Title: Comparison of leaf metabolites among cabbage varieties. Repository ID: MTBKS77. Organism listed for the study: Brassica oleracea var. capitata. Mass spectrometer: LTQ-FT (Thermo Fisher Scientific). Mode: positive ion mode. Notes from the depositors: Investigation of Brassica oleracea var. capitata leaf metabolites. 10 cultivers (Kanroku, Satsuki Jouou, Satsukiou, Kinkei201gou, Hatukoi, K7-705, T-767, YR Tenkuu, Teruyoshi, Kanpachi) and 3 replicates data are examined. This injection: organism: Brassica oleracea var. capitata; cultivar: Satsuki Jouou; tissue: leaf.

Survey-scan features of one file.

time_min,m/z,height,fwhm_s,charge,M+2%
31.77,267.236,8.6e3,14,-,-
31.77,818.393,5.6e3,16,-,-
31.84,470.356,3.3e4,78,-,-
31.84,223.603,1.4e4,39,-,-
31.84,693.448,1.0e4,75,-,-
31.84,626.278,9.2e3,14,-,-
31.84,142.097,7.1e3,14,-,-
31.97,381.035,3.4e4,38,-,-
31.97,198.185,1.1e4,36,-,-
32.00,551.852,1.7e4,143,-,-
32.04,382.029,2.6e4,10,-,-
32.04,728.365,1.0e4,36,-,-
32.04,834.909,9.1e3,42,-,-
32.07,376.042,5.0e4,562,-,-
32.07,249.206,1.7e4,28,-,-
32.07,1104.705,1.2e4,95,-,-
32.07,540.593,1.2e4,46,-,-
32.07,812.414,9.4e3,34,-,-
32.07,671.465,9.2e3,16,-,-
32.07,1119.764,8.8e3,62,-,-
32.07,726.377,8.4e3,32,-,-
32.07,726.345,6.9e3,16,-,-
32.17,309.997,1.4e4,30,-,-
32.17,812.421,1.1e4,18,-,-
32.21,551.351,2.4e4,24,-,-
32.21,612.208,2.4e4,290,-,-
32.21,610.274,1.8e4,8,-,-
32.21,1495.712,1.4e4,26,-,-
32.21,579.269,7.2e3,18,-,-
32.24,810.937,1.7e4,54,-,-
32.24,469.339,8.8e3,36,-,-
32.24,611.262,7.1e3,8,-,-
32.27,376.020,7.1e3,62,-,-
32.31,818.396,7.1e3,14,-,-
32.34,315.093,1.2e4,26,-,-
32.37,223.603,1.2e4,28,-,-
32.37,1147.756,9.5e3,32,-,-
32.37,540.927,7.8e3,36,-,-
32.37,223.604,7.2e3,20,-,-
32.40,378.039,4.9e4,36,-,-
32.40,1124.598,9.9e3,79,-,-
32.40,540.939,9.3e3,26,-,-
32.44,610.274,1.8e4,14,-,-
32.47,469.360,9.1e3,38,-,-
32.50,541.281,3.0e4,65,-,-
32.50,540.622,8.6e3,18,-,-
32.50,695.464,8.4e3,26,-,-
32.50,324.207,7.9e3,20,-,-
32.53,315.092,1.2e4,10,-,-
32.53,727.329,8.1e3,91,-,-
32.53,223.606,7.9e3,12,-,-
32.57,309.997,1.8e4,32,-,-
32.57,811.439,9.2e3,26,-,-
32.60,249.206,2.7e4,44,-,-
32.60,610.210,1.7e4,92,1,-
32.64,379.044,7.6e3,20,-,-
32.67,469.339,1.1e4,33,-,-
32.67,693.448,1.0e4,26,-,-
32.67,223.604,8.6e3,31,-,-
32.67,811.876,7.9e3,14,-,-
32.70,308.000,1.6e4,40,-,-
32.70,726.345,1.4e4,16,-,-
32.70,810.954,1.2e4,58,-,-
32.70,142.098,8.4e3,14,-,-
32.70,611.265,7.9e3,14,-,-
32.74,241.074,1.1e4,20,-,-
32.74,378.017,5.9e3,12,-,-
32.77,224.185,1.6e4,52,-,-
32.77,235.185,8.4e3,16,-,-
32.80,726.326,2.1e4,41,-,-
32.80,469.348,1.1e4,42,-,-
32.80,609.234,9.1e3,96,-,-
32.80,726.376,7.6e3,14,-,-
32.84,470.357,3.5e4,272,-,-
32.84,495.114,2.6e4,39,-,-
32.84,493.117,2.3e4,43,-,-
32.84,843.453,1.6e4,24,-,-
32.84,850.543,1.1e4,44,-,-
32.84,559.341,7.6e3,18,-,-
32.87,728.365,1.1e4,53,-,-
32.87,223.599,7.2e3,14,-,-
32.91,540.622,7.0e3,31,-,-
32.94,380.037,1.7e4,20,-,-
32.94,142.097,7.9e3,18,-,-
32.98,224.186,1.3e4,26,-,-
32.98,812.420,1.1e4,29,-,-
32.98,1119.767,9.2e3,42,-,-
33.01,541.614,1.2e4,16,-,-
33.01,378.017,6.7e3,24,-,-
33.04,834.909,1.0e4,25,-,-
33.04,540.928,8.5e3,23,-,-
33.04,379.044,7.4e3,23,-,-
33.08,382.029,2.6e4,22,-,-
33.08,611.214,9.0e3,18,-,-
33.08,726.377,9.0e3,34,-,-
33.08,811.901,8.6e3,16,-,-
33.08,607.241,5.7e3,18,-,-
33.11,308.000,2.1e4,36,-,-
33.11,324.207,7.5e3,14,-,-
33.15,381.035,3.2e4,24,-,-
33.15,551.351,3.0e4,30,-,-
33.15,198.185,1.2e4,18,-,-
33.15,239.212,9.9e3,43,-,-
33.18,309.997,1.8e4,64,-,-
33.18,834.521,7.0e3,22,-,-
33.18,1124.614,6.8e3,12,-,-
33.21,142.097,1.0e4,30,-,-
33.21,1140.566,6.1e3,18,-,-
33.25,1102.737,8.6e3,12,-,-
33.28,1101.764,1.1e4,26,-,-
33.28,1124.724,9.6e3,16,-,-
33.31,376.042,4.9e4,12,-,-
33.31,657.265,9.0e3,18,-,-
33.35,316.284,4.8e4,8,-,-
33.35,541.281,2.5e4,40,-,-
33.35,315.093,1.9e4,18,-,-
33.35,223.606,1.2e4,94,-,-
33.38,224.185,1.7e4,10,-,-
33.41,249.206,2.1e4,26,-,-
33.41,812.419,1.5e4,24,-,-
33.41,1147.756,9.5e3,28,-,-
33.41,1124.601,8.3e3,8,-,-
33.48,1104.705,9.8e3,16,-,-
33.48,540.927,9.1e3,20,-,-
33.51,376.021,6.5e3,12,-,-
33.54,381.035,3.4e4,14,1,-
33.54,610.274,1.8e4,30,-,-
33.54,1146.752,1.7e4,20,-,-
33.54,610.305,1.1e4,237,-,-
33.58,1121.730,2.1e4,56,-,-
33.58,1118.646,2.1e4,549,-,-
33.58,641.270,1.7e4,31,-,-
33.58,608.267,1.4e4,20,-,-
33.58,224.185,1.4e4,14,-,-
33.58,267.236,8.6e3,38,-,-
33.58,1134.743,8.2e3,10,-,-
33.64,1102.620,1.2e4,34,-,-
33.64,469.347,9.7e3,29,-,-
33.68,378.017,7.9e3,100,-,-
33.68,611.263,6.9e3,50,-,-
33.68,324.207,6.8e3,19,-,-
33.71,726.507,9.7e3,14,-,-
33.74,1119.767,7.6e3,20,-,-
33.74,671.463,5.4e3,10,-,-
33.77,810.956,8.5e3,24,-,-
33.77,470.343,6.9e3,39,-,-
33.80,249.206,2.2e4,30,-,-
33.80,224.185,1.5e4,12,-,-
33.90,142.097,1.0e4,10,-,-
33.94,381.035,3.2e4,36,-,-
33.94,382.029,2.6e4,20,-,-
33.94,224.185,1.7e4,43,-,-
33.94,1124.722,9.0e3,24,-,-
33.94,579.269,9.0e3,18,-,-
33.97,451.281,1.1e4,60,-,-
33.97,391.284,9.8e3,14,-,-
34.00,834.520,8.9e3,36,-,-
34.00,223.604,6.6e3,18,-,-
34.04,1146.752,8.5e3,14,-,-
34.11,308.000,1.7e4,12,-,-
34.11,315.093,1.5e4,18,-,-
34.11,540.604,1.4e4,20,-,-
34.14,1101.765,7.1e3,12,-,-
34.17,309.997,1.3e4,16,-,-
34.17,613.212,7.8e3,14,-,-
34.21,811.900,7.8e3,22,-,-
34.24,812.419,1.5e4,43,-,-
34.24,381.027,8.4e3,18,-,-
34.24,810.954,6.9e3,12,-,-
34.27,198.185,1.4e4,16,-,-
34.31,1102.622,1.0e4,32,-,-
34.31,142.097,7.0e3,18,-,-
34.34,377.046,1.2e4,20,-,-
34.34,727.329,8.8e3,79,-,-
34.34,541.271,8.3e3,26,-,-
34.34,1120.650,7.5e3,12,-,-
34.38,381.035,3.5e4,18,-,-
34.38,241.074,1.5e4,24,-,-
34.38,1126.686,1.1e4,126,-,-
34.38,811.440,6.4e3,26,-,-
34.41,249.206,1.8e4,14,-,-
34.41,850.544,1.4e4,47,-,-
34.41,1123.716,1.3e4,62,-,-
34.48,609.234,1.0e4,93,-,-
34.48,612.288,9.7e3,39,-,-
34.51,728.365,1.1e4,39,-,-
34.51,579.269,7.5e3,26,-,-
34.55,308.000,1.9e4,44,-,-
34.58,1124.602,1.3e4,104,-,-
34.58,540.938,1.1e4,32,-,-
34.58,540.927,1.0e4,55,-,-
34.58,391.284,1.0e4,26,-,-
34.61,726.391,9.8e3,26,-,-
34.61,540.622,8.3e3,8,-,-
34.65,249.206,2.0e4,8,-,-
34.65,223.611,1.6e4,16,-,-
34.65,469.339,1.2e4,106,-,-
34.65,224.185,1.0e4,12,-,-
34.65,1124.756,7.5e3,12,-,-
34.65,1123.752,6.6e3,16,-,-
34.72,1118.764,1.3e4,100,-,-
34.72,811.877,9.4e3,124,-,-
34.72,142.097,9.3e3,10,-,-
34.75,1146.753,1.1e4,22,-,-
34.75,812.415,8.3e3,14,-,-
34.75,609.190,5.3e3,16,-,-
34.78,381.035,3.4e4,18,-,-
34.78,1495.709,1.7e4,177,-,-
34.78,1126.686,1.2e4,22,-,-
34.78,376.020,7.3e3,67,-,-
34.82,228.195,2.8e4,10,-,-
34.82,1119.651,1.8e4,32,-,-
34.82,1102.621,1.1e4,74,-,-
34.82,223.611,1.0e4,46,-,-
34.85,309.997,1.7e4,36,-,-
34.85,239.211,9.3e3,26,-,-
34.85,324.207,9.0e3,24,-,-
34.85,559.342,8.7e3,16,-,-
34.85,640.285,8.6e3,14,-,-
34.85,379.047,5.8e3,28,-,-
34.88,266.232,4.6e4,36,-,-
34.88,249.206,2.0e4,36,-,-
34.92,228.196,4.8e4,14,-,-
34.92,810.954,9.7e3,34,-,-
34.95,318.298,2.7e4,10,-,-
34.95,223.610,7.8e3,10,-,-
34.98,318.293,1.5e4,10,-,-
35.01,834.407,7.8e3,26,-,-
35.01,1118.794,7.5e3,16,-,-
35.04,381.035,2.8e4,14,-,-
35.04,315.093,1.5e4,67,-,-
35.11,551.853,2.7e4,36,-,-
35.11,1124.722,7.5e3,36,-,-
35.18,726.376,9.6e3,20,-,-
35.18,382.038,6.1e3,16,-,-
35.21,610.274,2.1e4,50,-,-
35.21,540.593,1.3e4,46,-,-
35.21,540.603,1.3e4,36,-,-
35.21,241.074,1.2e4,32,-,-
35.25,309.997,1.5e4,28,-,-
35.25,850.544,1.1e4,10,-,-
35.25,1102.640,8.3e3,20,-,-
35.28,608.267,1.6e4,18,-,-
35.28,640.286,1.3e4,20,-,-
35.28,843.454,1.2e4,83,-,-
35.28,611.263,7.7e3,50,-,-
35.28,833.499,6.3e3,20,-,-
35.32,382.029,3.0e4,65,-,-
35.32,380.022,2.5e4,459,-,-
35.35,1101.764,7.8e3,16,-,-
35.38,308.000,2.1e4,16,-,-
35.38,377.032,1.7e4,304,-,-
35.42,223.614,1.4e4,12,-,-
35.42,1146.752,1.1e4,44,-,-
35.42,1119.766,9.9e3,40,-,-
35.42,546.278,9.1e3,44,-,-
35.42,727.348,8.0e3,12,-,-
35.42,727.330,7.0e3,16,-,-
35.42,551.329,6.4e3,20,-,-
35.45,497.111,5.9e3,16,-,-
35.48,382.029,2.1e4,10,-,-
35.48,850.544,1.2e4,56,-,-
35.52,249.205,2.0e4,16,-,-
35.52,612.289,1.3e4,80,-,-
35.52,267.236,9.9e3,18,-,-
35.55,671.464,1.2e4,48,-,-
35.55,379.044,1.1e4,22,-,-
35.58,382.029,2.7e4,8,-,-
35.58,1495.707,1.4e4,46,-,-
35.62,315.092,1.5e4,8,-,-
35.65,836.536,1.0e4,32,-,-
35.65,818.395,6.9e3,16,-,-
35.68,309.997,1.8e4,8,-,-
35.68,198.185,1.2e4,48,-,-
35.72,376.021,8.4e3,54,-,-
35.72,697.479,8.0e3,22,-,-
35.72,378.018,7.4e3,16,-,-
35.75,609.291,5.0e4,1149,-,-
35.75,308.000,2.0e4,18,-,-
35.75,540.927,1.0e4,64,-,-
35.75,389.111,9.3e3,67,-,-
35.75,710.484,8.6e3,44,-,-
35.75,311.994,8.1e3,14,-,-
35.79,1101.618,1.5e4,206,-,-
35.79,1104.705,1.2e4,32,-,-
35.79,640.286,1.0e4,52,-,-
35.79,609.234,9.4e3,63,-,-
35.82,315.093,2.0e4,20,-,-
35.82,541.614,1.6e4,43,-,-
35.82,812.419,1.2e4,70,-,-
35.82,834.907,8.4e3,10,-,-
35.82,223.613,7.2e3,14,-,-
35.85,381.035,3.8e4,78,-,-
35.85,540.956,9.7e3,16,-,-
35.88,545.944,1.4e4,12,-,-
35.88,608.267,9.2e3,12,-,-
35.88,551.330,6.3e3,16,-,-
35.91,345.281,9.8e3,32,-,-
35.91,540.937,8.5e3,28,-,-
35.91,811.877,8.5e3,56,-,-
35.91,341.250,6.9e3,14,-,-
35.95,611.263,6.4e3,22,-,-
35.98,659.363,4.0e4,10,-,-
35.98,677.345,2.4e4,10,-,-
35.98,497.310,1.9e4,8,-,-
35.98,515.321,1.8e4,8,-,-
35.98,683.464,9.3e3,61,-,-
35.98,223.611,8.5e3,14,-,-
36.01,677.361,1.5e4,14,-,-
36.01,694.369,1.4e4,10,-,-
36.01,694.387,1.3e4,8,1,-
36.01,852.560,8.9e3,16,-,-
36.01,235.165,5.6e3,34,-,-
36.05,249.206,2.7e4,46,-,-
36.05,382.029,2.6e4,32,-,-
36.05,834.521,1.4e4,61,-,-
36.05,1119.649,1.2e4,53,-,-
36.05,324.207,1.0e4,16,-,-
36.05,727.330,9.7e3,30,-,-
36.11,833.501,6.6e3,14,-,-
36.15,834.409,8.0e3,22,-,-
36.18,249.206,2.6e4,24,-,-
36.18,810.453,1.0e4,92,-,-
36.21,1132.738,2.3e4,153,1,-
36.21,540.603,1.1e4,45,-,-
36.24,1123.750,9.6e3,56,-,-
36.24,142.097,7.4e3,34,-,-
36.28,382.029,2.1e4,8,-,-
36.28,315.093,1.9e4,60,-,-
36.28,223.618,1.3e4,12,-,-
36.28,1146.754,9.9e3,22,-,-
36.31,695.464,1.5e4,63,-,-
36.31,810.955,9.7e3,73,-,-
36.31,546.277,7.7e3,16,-,-
36.31,726.377,7.4e3,17,-,-
36.34,843.454,9.7e3,11,-,-
36.34,541.273,8.3e3,24,-,-
36.38,551.351,3.7e4,85,-,-
36.38,726.506,1.6e4,39,-,-
36.41,836.537,1.1e4,13,-,-
36.41,1147.759,6.8e3,13,-,-
36.41,223.608,6.1e3,13,-,-
36.44,505.262,2.3e4,14,-,-
36.44,224.185,1.6e4,22,-,-
36.44,725.494,1.2e4,36,-,-
36.44,239.211,1.0e4,20,-,-
36.44,710.484,7.9e3,18,-,-
36.44,235.185,7.8e3,63,-,-
36.47,432.238,3.2e4,8,-,-
36.47,418.222,3.2e4,7,-,-
36.50,621.353,3.6e4,12,1,-
36.50,404.196,3.0e4,14,-,-
36.50,387.170,2.7e4,10,-,-
36.50,766.205,2.3e4,10,-,-
36.50,762.173,1.5e4,8,-,-
36.50,285.133,1.2e4,8,-,-
36.50,790.337,1.2e4,8,-,-
36.50,1104.706,9.5e3,18,-,-
36.50,1101.764,8.6e3,54,-,-
36.52,266.231,4.6e4,19,-,-
36.52,811.309,2.3e4,8,-,-
36.52,425.135,2.0e4,8,-,-
36.52,764.169,8.1e3,7,-,-
36.55,404.213,1.2e4,10,-,-
36.55,379.044,1.1e4,16,-,-
36.57,267.236,3.4e4,10,-,-
36.57,1141.657,1.9e4,15,-,-
36.60,504.316,5.1e4,10,-,-
36.60,487.290,2.8e4,8,-,-
36.60,223.615,2.2e4,10,-,-
36.63,476.277,4.8e4,8,-,-
36.63,1124.601,1.4e4,15,-,-
36.63,294.264,1.1e4,8,-,-
36.66,505.179,5.1e4,10,-,-
36.66,379.029,1.7e4,81,-,-
36.69,726.325,2.6e4,20,-,-
36.69,223.613,2.2e4,18,-,-
36.69,235.173,1.3e4,18,-,-
36.72,1495.704,3.3e4,18,-,-
36.72,377.038,2.9e4,587,-,-
36.72,253.074,1.9e4,10,-,-
36.74,811.401,2.9e4,48,-,-
36.74,495.113,2.2e4,27,-,-
36.77,379.034,2.2e4,77,-,-
36.77,309.997,2.0e4,58,-,-
36.80,610.295,1.8e4,13,-,-
36.83,540.603,1.1e4,10,-,-
36.91,1101.736,1.3e4,17,-,-
36.91,1119.645,1.1e4,26,-,-
36.96,382.029,3.4e4,41,-,-
36.96,540.928,9.4e3,67,-,-
36.96,379.043,8.9e3,12,-,-
36.99,551.351,3.1e4,12,-,-
36.99,518.306,1.7e4,9,-,-
37.02,308.000,2.4e4,34,-,-
37.02,540.957,8.7e3,18,-,-
37.05,223.614,9.6e3,14,-,-
37.05,1125.607,8.0e3,16,-,-
37.11,710.483,1.4e4,27,-,-
37.11,1120.651,6.0e3,24,-,-
